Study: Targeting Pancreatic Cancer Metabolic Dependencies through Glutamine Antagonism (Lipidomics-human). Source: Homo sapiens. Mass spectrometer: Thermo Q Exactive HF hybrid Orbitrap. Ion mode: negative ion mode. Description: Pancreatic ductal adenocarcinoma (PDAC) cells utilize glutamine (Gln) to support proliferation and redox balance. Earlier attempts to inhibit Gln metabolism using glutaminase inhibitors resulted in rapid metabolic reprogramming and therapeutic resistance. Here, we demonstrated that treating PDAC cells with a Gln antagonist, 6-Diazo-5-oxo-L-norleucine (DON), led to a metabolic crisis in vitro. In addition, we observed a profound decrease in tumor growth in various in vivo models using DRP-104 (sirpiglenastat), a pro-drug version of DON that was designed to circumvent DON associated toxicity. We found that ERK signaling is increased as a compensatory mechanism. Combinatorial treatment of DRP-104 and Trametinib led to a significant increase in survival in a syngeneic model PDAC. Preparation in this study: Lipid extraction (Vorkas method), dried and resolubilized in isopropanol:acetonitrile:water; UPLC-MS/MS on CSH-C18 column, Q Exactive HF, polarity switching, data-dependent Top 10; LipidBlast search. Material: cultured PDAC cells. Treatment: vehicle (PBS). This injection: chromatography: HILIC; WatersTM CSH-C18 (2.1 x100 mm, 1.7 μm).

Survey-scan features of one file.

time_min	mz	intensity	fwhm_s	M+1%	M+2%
0.12	253.2157	1.1e5	5	-	-
0.12	362.7130	1.1e5	6	-	-
0.12	225.0605	9.8e4	10	-	-
0.12	121.5083	9.2e4	8	-	-
0.12	121.5523	8.7e4	5	-	-
0.12	146.9644	8.6e4	12	-	-
0.12	222.9137	8.5e4	5	-	-
0.12	146.9653	8.3e4	11	-	-
0.12	294.9021	8.0e4	11	-	-
0.12	121.4641	7.6e4	4	-	-
0.12	118.0494	7.6e4	5	-	-
0.12	77.7880	7.5e4	5	-	-
0.12	77.7424	7.3e4	7	-	-
0.12	77.7766	7.2e4	7	-	-
0.12	262.9057	7.0e4	7	-	-
0.12	486.0324	6.7e4	9	-	-
0.12	77.7762	6.1e4	5	-	-
0.12	206.0459	6.1e4	9	-	-
0.12	135.0290	5.9e4	9	-	-
0.12	161.0438	5.7e4	13	-	-
0.12	90.0083	5.4e4	9	-	-
0.12	135.9694	5.3e4	5	-	-
0.12	85.9983	5.3e4	9	-	-
0.12	112.0388	5.3e4	7	-	-
0.12	165.9786	5.0e4	7	-	-
0.12	152.0372	4.9e4	7	-	-
0.12	239.1384	4.9e4	9	-	-
0.12	77.7311	4.8e4	5	-	-
0.12	145.0494	4.6e4	6	-	-
0.12	297.2425	4.6e4	5	-	-
0.12	121.4878	4.3e4	7	-	-
0.12	279.2314	4.1e4	5	-	-
0.12	131.0341	4.1e4	12	-	-
0.12	77.7870	3.8e4	7	-	-
0.12	142.0492	3.8e4	10	-	-
0.12	142.0503	3.8e4	10	-	-
0.12	486.2088	3.4e4	7	-	-
0.12	121.4416	3.2e4	5	-	-
0.12	104.0337	3.1e4	10	-	-
0.12	485.8518	3.1e4	9	-	-
0.12	77.7772	3.0e4	10	-	-
0.12	137.0237	2.9e4	7	-	-
0.12	111.0074	2.9e4	6	-	-
0.12	166.0160	2.8e4	10	-	-
0.12	168.0484	2.8e4	9	-	-
0.12	113.0228	2.8e4	6	-	-
0.12	77.7819	2.7e4	7	-	-
0.12	77.7991	2.6e4	5	-	-
0.12	77.7528	2.6e4	7	-	-
0.12	121.5191	2.5e4	9	-	-
0.12	93.4884	2.3e4	8	-	-
0.12	121.5407	2.3e4	7	-	-
0.12	121.4840	2.2e4	5	-	-
0.12	77.8106	2.1e4	8	-	-
0.12	77.7752	2.0e4	5	-	-
0.12	77.7596	2.0e4	13	-	-
0.12	77.7705	2.0e4	7	-	-
0.12	242.1751	1.9e4	11	-	-
0.12	312.0940	1.9e4	12	-	-
0.15	164.0702	9.5e4	11	-	-
0.15	137.1029	9.1e4	8	-	-
0.15	199.0752	8.7e4	6	-	-
0.15	199.1691	7.1e4	8	-	-
0.15	96.0076	7.1e4	20	-	-
0.15	94.0284	7.0e4	17	-	-
0.15	227.2005	5.8e4	11	27	-
0.15	239.0585	4.9e4	8	-	-
0.15	205.1596	4.8e4	9	-	-
0.15	74.9926	4.8e4	11	-	-
0.15	161.0451	4.8e4	7	-	-
0.15	121.4858	4.4e4	21	-	-
0.15	121.5077	4.4e4	6	-	-
0.15	122.0842	4.0e4	6	-	-
0.15	330.9983	3.9e4	9	-	-
0.15	122.0232	3.8e4	8	-	-
0.15	72.0079	3.7e4	9	-	-
0.15	223.0269	3.2e4	11	-	-
0.15	174.0979	3.2e4	13	-	-
0.15	162.0185	2.8e4	9	-	-
0.15	77.7431	2.8e4	9	-	-
0.15	165.9773	2.6e4	12	-	-
0.15	225.1229	2.1e4	7	-	-
0.15	243.0244	1.8e4	9	-	-
0.17	164.0712	7.7e4	12	-	-
0.17	135.0442	6.2e4	11	-	-
0.17	74.0236	6.0e4	11	-	-
0.17	158.1252	5.2e4	10	-	-
0.17	205.1584	4.6e4	12	-	-
0.17	71.0127	4.0e4	12	-	-
0.17	121.5304	3.4e4	11	-	-
0.17	174.0403	3.3e4	12	-	-
0.17	247.1690	2.9e4	17	-	-
0.17	212.9785	2.9e4	12	-	-
0.17	120.0684	2.7e4	16	-	-
0.17	486.0229	2.6e4	13	-	-
0.17	301.8334	2.2e4	12	-	-
0.17	237.1117	1.8e4	12	-	-
0.17	113.0472	1.8e4	16	-	-
0.17	151.0396	1.8e4	13	-	-
0.20	135.0436	5.3e4	14	-	-
0.23	91.0364	5.6e4	10	-	-
0.23	256.0848	1.8e4	8	-	-
0.25	137.1037	2.3e4	5	-	-
0.28	92.0203	7.9e4	28	-	-
0.28	169.0974	6.9e4	25	-	-
0.28	105.9345	3.3e4	11	-	-
0.28	121.5278	3.2e4	10	-	-
0.30	169.0966	4.5e4	13	-	-
0.32	91.0052	5.2e4	29	-	-
0.32	129.0547	1.9e4	11	-	-
0.34	134.0349	1.0e5	11	-	-
0.34	150.0658	9.6e4	8	-	-
0.34	177.0770	5.9e4	7	-	-
0.34	189.0766	4.9e4	7	-	-
0.34	172.0615	4.8e4	7	-	-
0.34	106.0601	4.7e4	13	-	-
0.34	108.0552	4.5e4	7	-	-
0.34	77.7763	4.3e4	13	-	-
0.34	183.0662	3.1e4	6	-	-
0.34	121.4634	2.8e4	12	-	-
0.34	146.0343	2.4e4	31	-	-
0.34	125.0345	2.2e4	6	-	-
0.34	71.0127	2.2e4	10	-	-
0.34	158.0706	1.8e4	6	-	-
0.37	162.9592	1.2e5	28	-	-
0.37	159.0660	5.6e4	7	-	-
0.37	114.9350	4.4e4	15	-	-
0.37	77.7527	2.4e4	6	-	-
0.37	235.1690	2.0e4	21	-	-
0.39	116.9332	2.5e4	26	-	-
0.41	172.9572	9.3e4	19	-	-
0.41	94.9958	3.1e4	10	-	-
0.41	119.0599	2.1e4	14	-	-
0.44	172.9568	8.9e4	26	-	-
0.44	77.7879	2.5e4	14	-	-
0.44	328.8793	2.3e4	16	-	-
0.44	134.0716	2.0e4	14	-	-
0.46	82.0286	8.6e4	20	-	-
0.46	112.0295	5.1e4	9	-	-
0.46	105.9347	4.5e4	18	-	-
0.46	107.0237	3.9e4	9	-	-
0.46	107.0155	3.7e4	7	-	-
0.46	93.0175	3.4e4	20	-	-
0.46	202.0732	2.8e4	9	-	-
0.46	160.0612	2.0e4	44	-	-
0.50	162.0768	2.5e4	14	-	-
0.53	121.0281	5.3e4	24	-	-
0.53	107.0545	4.4e4	8	-	-
0.53	127.0496	2.0e4	9	-	-
0.57	107.0150	7.2e4	12	-	-
0.57	173.0819	6.6e4	24	-	-
0.57	214.0720	5.0e4	21	-	-
0.57	121.0393	5.0e4	15	-	-
0.57	146.0716	4.8e4	15	-	-
0.57	77.7751	4.4e4	7	-	-
0.57	135.0660	3.9e4	17	-	-
0.57	97.0393	3.5e4	39	-	-
0.57	160.0511	3.4e4	31	-	-
0.57	134.0707	3.4e4	32	-	-
0.57	204.0877	3.4e4	29	-	-
0.57	146.0241	2.8e4	25	-	-
0.57	148.0612	2.8e4	8	-	-
0.57	135.9702	2.7e4	5	-	-
0.57	109.0188	2.4e4	24	-	-
0.57	121.5064	2.3e4	23	-	-
0.57	156.0551	2.3e4	24	-	-
0.57	132.0280	2.2e4	13	-	-
0.57	133.0584	2.2e4	23	-	-
0.57	129.0912	2.0e4	12	-	-
0.57	269.1146	2.0e4	7	-	-
0.57	110.0428	2.0e4	29	-	-
0.57	146.0537	2.0e4	40	-	-
0.57	143.0347	1.9e4	8	-	-
0.57	95.0600	1.9e4	27	-	-
0.57	83.0101	1.8e4	41	-	-
0.59	198.0774	8.3e4	25	-	-
0.59	179.0554	5.8e4	19	-	-
0.59	119.0601	5.5e4	9	-	-
0.59	169.0974	5.0e4	12	-	-
0.59	162.0656	4.1e4	17	-	-
0.59	162.0774	3.9e4	15	-	-
0.59	239.1036	3.5e4	12	-	-
0.59	183.0670	2.5e4	28	-	-
0.59	174.0667	2.4e4	27	-	-
0.59	194.9055	2.3e4	39	-	-
0.59	164.0811	1.8e4	39	-	-
0.61	190.0726	1.2e5	19	-	-
0.61	172.0621	1.1e5	9	-	-
0.61	213.0884	1.0e5	17	9	-
0.61	177.0772	1.0e5	24	-	-
0.61	162.0665	9.4e4	13	-	-
0.61	144.0553	9.3e4	19	-	-
0.61	189.0772	9.3e4	21	-	-
0.61	216.0879	8.4e4	21	-	-
0.61	121.4847	8.2e4	8	-	-
0.61	202.0723	8.1e4	9	-	-
0.61	225.0883	8.1e4	17	13	-
0.61	121.5288	7.8e4	9	-	-
0.61	146.0708	7.7e4	29	-	-
0.61	89.0132	6.8e4	9	-	-
